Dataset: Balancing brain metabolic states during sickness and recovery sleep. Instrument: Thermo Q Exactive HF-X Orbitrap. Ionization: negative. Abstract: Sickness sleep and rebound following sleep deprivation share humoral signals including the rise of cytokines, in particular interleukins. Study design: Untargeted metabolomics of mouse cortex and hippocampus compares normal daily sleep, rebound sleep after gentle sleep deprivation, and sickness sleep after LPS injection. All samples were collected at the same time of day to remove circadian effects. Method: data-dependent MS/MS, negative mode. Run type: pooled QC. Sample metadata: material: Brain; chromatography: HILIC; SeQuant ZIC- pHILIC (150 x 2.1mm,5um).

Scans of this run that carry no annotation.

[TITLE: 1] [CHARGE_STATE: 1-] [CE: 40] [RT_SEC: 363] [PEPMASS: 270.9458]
     Mass abundance
===================
  78.9188      9999
 114.9338      1378
 270.9454       329
 167.0579       227
 117.8563       220

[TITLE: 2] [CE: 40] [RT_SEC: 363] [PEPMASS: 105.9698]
     Mass abundance
===================
  59.9963      9999
  78.9590      2517
  65.0143       203

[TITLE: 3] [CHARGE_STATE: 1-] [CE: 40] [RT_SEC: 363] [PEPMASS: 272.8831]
     Mass abundance
===================
 116.9284      9999
  80.9167      2868
 272.8831      2558
  61.9881       923
  99.9254       428
 254.8718       312

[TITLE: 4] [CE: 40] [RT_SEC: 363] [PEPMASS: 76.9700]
     Mass abundance
===================
  76.9700      9999
  59.9670       174
  59.9850       147
  61.9639        56

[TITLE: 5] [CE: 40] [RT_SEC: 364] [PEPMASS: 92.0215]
     Mass abundance
===================
  75.9901      9999
  74.9907      2812
  75.9942      1456
  92.0211       845
  59.9671       614
  60.9666       565
  65.0145       328

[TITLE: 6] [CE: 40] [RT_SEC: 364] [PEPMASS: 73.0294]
     Mass abundance
===================
  73.0294      9999
  71.0131        74

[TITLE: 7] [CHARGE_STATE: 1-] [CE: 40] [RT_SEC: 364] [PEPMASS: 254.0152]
     Mass abundance
===================
  61.9881      9999
 166.0537       295
 230.9645       229

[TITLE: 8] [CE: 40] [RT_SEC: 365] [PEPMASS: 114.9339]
     Mass abundance
===================
 114.9339      9999
  97.9313      2154
  71.0501       505
  71.0136       134
  86.0757        90

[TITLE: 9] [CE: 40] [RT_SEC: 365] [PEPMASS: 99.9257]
     Mass abundance
===================
  99.9257      9999
  58.0296      1271

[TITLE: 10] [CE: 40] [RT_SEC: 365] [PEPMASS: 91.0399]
     Mass abundance
===================
  74.9907      9999
  59.9671       506

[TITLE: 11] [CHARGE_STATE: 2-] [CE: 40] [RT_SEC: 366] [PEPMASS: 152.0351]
     Mass abundance
===================
 152.0347      9999
 122.0375      3112
 137.0199       726
  80.9650       301
  78.9587       295
  90.9233       274
 231.3976       196
  92.0216       146
 120.0171       145
  86.8550       144
  75.8797       132
  83.0603       130
  58.5564       125
  52.5118       117
  60.1591       117
  93.2616       116

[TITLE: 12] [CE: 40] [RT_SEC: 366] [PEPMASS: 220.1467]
     Mass abundance
===================
 220.1466      9999
 205.1234      2714
 148.0530       641
  60.9928       205
  55.0468       164
  59.0136       155
  55.0441       141
 202.8520       115
  93.0344       112
 175.8892        94

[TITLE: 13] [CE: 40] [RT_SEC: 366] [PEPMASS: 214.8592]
     Mass abundance
===================
 197.8566      9999
 214.8590      7465
 114.9340      3632
 116.9283      3540

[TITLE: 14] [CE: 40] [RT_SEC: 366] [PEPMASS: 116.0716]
     Mass abundance
===================
  99.9257      9999

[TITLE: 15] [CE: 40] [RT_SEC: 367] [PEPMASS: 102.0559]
     Mass abundance
===================
 102.0556      9999
  73.0293      6098
 100.0397       424
  59.0135       418

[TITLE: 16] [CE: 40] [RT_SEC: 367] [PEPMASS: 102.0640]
     Mass abundance
===================
  73.0294      9999
 102.0639      8975
  59.0240       727

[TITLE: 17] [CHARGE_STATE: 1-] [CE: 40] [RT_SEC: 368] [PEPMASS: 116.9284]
     Mass abundance
===================
 100.9258      9999

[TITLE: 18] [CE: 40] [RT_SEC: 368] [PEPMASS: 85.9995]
     Mass abundance
===================
  85.9995      9999
  58.0296       178
  72.8927       164

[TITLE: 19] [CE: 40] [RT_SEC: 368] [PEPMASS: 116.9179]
     Mass abundance
===================
  99.9257      9999

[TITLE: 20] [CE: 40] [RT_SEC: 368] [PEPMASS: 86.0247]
     Mass abundance
===================
  86.0247      9999
  53.7292      4303
  56.1010      4026
  62.4138      3929

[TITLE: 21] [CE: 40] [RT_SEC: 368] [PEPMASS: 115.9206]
     Mass abundance
===================
  99.9257      9999
 115.9206      1959

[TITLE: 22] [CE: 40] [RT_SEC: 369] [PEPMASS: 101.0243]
     Mass abundance
===================
 101.0243      9999
  57.0341      9718

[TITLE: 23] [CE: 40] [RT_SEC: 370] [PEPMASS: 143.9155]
     Mass abundance
===================
  99.9256      9999
 143.9153       926
 114.0195       331

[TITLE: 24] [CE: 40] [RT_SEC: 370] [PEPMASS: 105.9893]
     Mass abundance
===================
  59.9963      9999
  78.9590      2510
 105.9893      1296
  65.0144       468
  64.0190       256
  87.9252       213

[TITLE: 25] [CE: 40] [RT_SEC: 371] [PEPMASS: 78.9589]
     Mass abundance
===================
  78.9590      9999
  78.9188      5610

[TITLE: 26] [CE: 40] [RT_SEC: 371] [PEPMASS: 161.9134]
     Mass abundance
===================
 115.9207      9999
 161.9137      1514

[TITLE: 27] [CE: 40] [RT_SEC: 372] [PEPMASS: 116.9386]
     Mass abundance
===================
  99.9257      9999

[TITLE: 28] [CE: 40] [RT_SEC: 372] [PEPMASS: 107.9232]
     Mass abundance
===================
  99.9257      9999
 100.9259      1002
  90.9234       677
  73.9670       363

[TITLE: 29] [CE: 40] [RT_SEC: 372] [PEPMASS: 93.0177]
     Mass abundance
===================
  74.9907      9999
  76.9877      5839
  73.0117      3304
  65.0396      3042

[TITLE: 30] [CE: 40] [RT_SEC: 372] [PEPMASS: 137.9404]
     Mass abundance
===================
 108.0216      9999
 111.9374      2046
 137.9404       976
  92.0265       296
  91.0186       211

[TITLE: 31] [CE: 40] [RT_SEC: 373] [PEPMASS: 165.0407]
     Mass abundance
===================
 149.0094      9999
  79.9573      8588
 165.0408      2478
 121.0293      1878
  74.9907       844
  75.0087       658
  80.9651       590
  91.0218       433
  93.0012       291
  78.9589       214

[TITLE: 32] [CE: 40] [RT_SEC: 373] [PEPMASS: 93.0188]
     Mass abundance
===================
  74.9907      9999
  76.9876      5598
  73.0114      4446
  65.0395      2969

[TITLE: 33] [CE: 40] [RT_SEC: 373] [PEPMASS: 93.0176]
     Mass abundance
===================
  74.9907      9999
  76.9876      5974
  73.0116      4830
  65.0394      3193

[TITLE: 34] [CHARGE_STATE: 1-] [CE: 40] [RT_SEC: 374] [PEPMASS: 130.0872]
     Mass abundance
===================
 130.0871      9999
 130.0403       126

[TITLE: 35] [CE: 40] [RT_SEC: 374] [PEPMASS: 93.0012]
     Mass abundance
===================
  74.9907      9999
  76.9875      6954
  73.0115      3825
  93.0014      3799
  65.0393      2433

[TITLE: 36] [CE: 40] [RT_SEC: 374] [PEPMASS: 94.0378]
     Mass abundance
===================
  76.9700      9999
  94.0379      4990
  66.0348       465

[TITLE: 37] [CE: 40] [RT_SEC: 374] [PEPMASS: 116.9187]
     Mass abundance
===================
  99.9257      9999

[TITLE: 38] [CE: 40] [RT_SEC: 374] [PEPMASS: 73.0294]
     Mass abundance
===================
  73.0294      9999
  61.0773        50

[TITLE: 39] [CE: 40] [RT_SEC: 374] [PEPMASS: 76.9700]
     Mass abundance
===================
  76.9700      9999
  59.9670       202
  59.9851       187
  61.9639        57

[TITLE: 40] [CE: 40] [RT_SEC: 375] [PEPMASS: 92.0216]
     Mass abundance
===================
  75.9902      9999
  74.9907      2607
  75.9942      1527
  92.0213      1258
  60.9666       681
  59.9671       638
  65.0143       394
  76.9875       217

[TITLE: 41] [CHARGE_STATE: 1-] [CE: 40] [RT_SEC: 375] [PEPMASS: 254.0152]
     Mass abundance
===================
  61.9882      9999
 230.9611       246
 166.0546       241
  78.9586       229

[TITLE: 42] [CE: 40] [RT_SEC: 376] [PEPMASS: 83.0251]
     Mass abundance
===================
  83.0251      9999
  55.0186      2429

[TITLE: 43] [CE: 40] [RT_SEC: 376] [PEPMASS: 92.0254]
     Mass abundance
===================
  75.9902      9999
  74.9908      2666
  75.9942      1514
  92.0259       873
  59.9671       639
  60.9666       533
  65.0145       381

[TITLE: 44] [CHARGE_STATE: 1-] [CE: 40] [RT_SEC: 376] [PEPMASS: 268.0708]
     Mass abundance
===================
 135.0312      9999
 136.0354      8959
  92.0253       383
 108.0204       310
  93.0287       259
 109.0236       208

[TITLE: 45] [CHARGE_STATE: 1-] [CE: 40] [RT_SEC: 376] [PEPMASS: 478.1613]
     Mass abundance
===================
 135.0312      9999
 267.0736      8461
 288.9791       422
  92.1204       365
 166.0532       341
  50.0514       289

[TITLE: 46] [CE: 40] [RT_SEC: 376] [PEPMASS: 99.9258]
     Mass abundance
===================
  99.9258      9999
  58.0296       925

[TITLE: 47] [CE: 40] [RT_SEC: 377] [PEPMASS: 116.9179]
     Mass abundance
===================
  99.9258      9999

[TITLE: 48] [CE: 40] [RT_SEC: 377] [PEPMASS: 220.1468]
     Mass abundance
===================
 220.1469      9999
 205.1234      2551
 148.0528       636
  80.9744       259
  55.0363       116
 137.0241       109
 136.1248       107
 134.0687       106
  55.0444       100
  55.0469        97
  78.9589        97
 101.8789        93
 202.8519        91
  64.9451        90

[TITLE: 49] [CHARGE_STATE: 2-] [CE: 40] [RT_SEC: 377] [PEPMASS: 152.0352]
     Mass abundance
===================
 152.0355      9999
 122.0374      3198
  78.9590      2092
 109.0238       802
 137.0200       587
 108.0202       391
  74.0247       353
  96.9694       302
  90.9234       275
 136.0161       246
 108.9340       228
  80.9653       186
 275.1746       152
 137.8686       150
 135.9449       147
  81.1339       144
  96.0811       138
 195.3020       133

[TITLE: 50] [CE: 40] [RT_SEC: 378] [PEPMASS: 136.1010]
     Mass abundance
===================
 109.9419      9999
 136.1008      2578
  93.0286       901
  92.0254       313
  93.0345       248
  80.9649       216
  93.0224       203
  93.0454       203

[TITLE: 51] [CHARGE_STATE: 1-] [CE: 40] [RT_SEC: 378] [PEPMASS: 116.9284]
     Mass abundance
===================
 100.9258      9999

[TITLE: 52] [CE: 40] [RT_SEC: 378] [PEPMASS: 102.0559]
     Mass abundance
===================
 102.0559      9999
  73.0294      5971
  71.7759       400

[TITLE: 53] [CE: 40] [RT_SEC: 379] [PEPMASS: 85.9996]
     Mass abundance
===================
  85.9995      9999
  86.0248       471
  86.0609       265
  86.0328       179

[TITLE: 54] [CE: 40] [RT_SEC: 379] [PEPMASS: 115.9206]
     Mass abundance
===================
  99.9257      9999
 115.9206      2583

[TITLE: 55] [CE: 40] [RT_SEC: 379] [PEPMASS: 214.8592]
     Mass abundance
===================
 197.8566      9999
 214.8594      8398
 116.9285      4235
 114.9340      4172
  97.9314       430
 185.0576       326
 125.9104       309
 168.1217       276

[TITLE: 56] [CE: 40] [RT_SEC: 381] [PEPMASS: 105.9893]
     Mass abundance
===================
  59.9963      9999
  78.9590      2304
 105.9893      1313
  65.0142       316
  64.0190       261

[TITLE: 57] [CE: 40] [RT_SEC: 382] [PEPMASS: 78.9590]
     Mass abundance
===================
  78.9590      9999
  78.9188      1434

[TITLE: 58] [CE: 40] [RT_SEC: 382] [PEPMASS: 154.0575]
     Mass abundance
===================
 154.0579      9999
  78.9590      6162
  82.0296      4828
 110.0616      4607
 127.0761      3379

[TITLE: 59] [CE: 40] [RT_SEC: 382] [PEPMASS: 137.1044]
     Mass abundance
===================
 137.1044      9999
 108.0217      1019
 111.9375       210

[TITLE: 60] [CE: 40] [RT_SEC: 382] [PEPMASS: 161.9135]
     Mass abundance
===================
 115.9206      9999
 161.9137      1649

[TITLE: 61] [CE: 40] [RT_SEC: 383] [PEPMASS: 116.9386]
     Mass abundance
===================
  99.9257      9999

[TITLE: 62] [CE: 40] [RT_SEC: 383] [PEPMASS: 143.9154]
     Mass abundance
===================
  99.9257      9999
 143.9158      1072
 100.9259       363

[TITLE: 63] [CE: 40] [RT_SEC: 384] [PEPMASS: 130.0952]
     Mass abundance
===================
 130.0872      9999
 130.0410        90
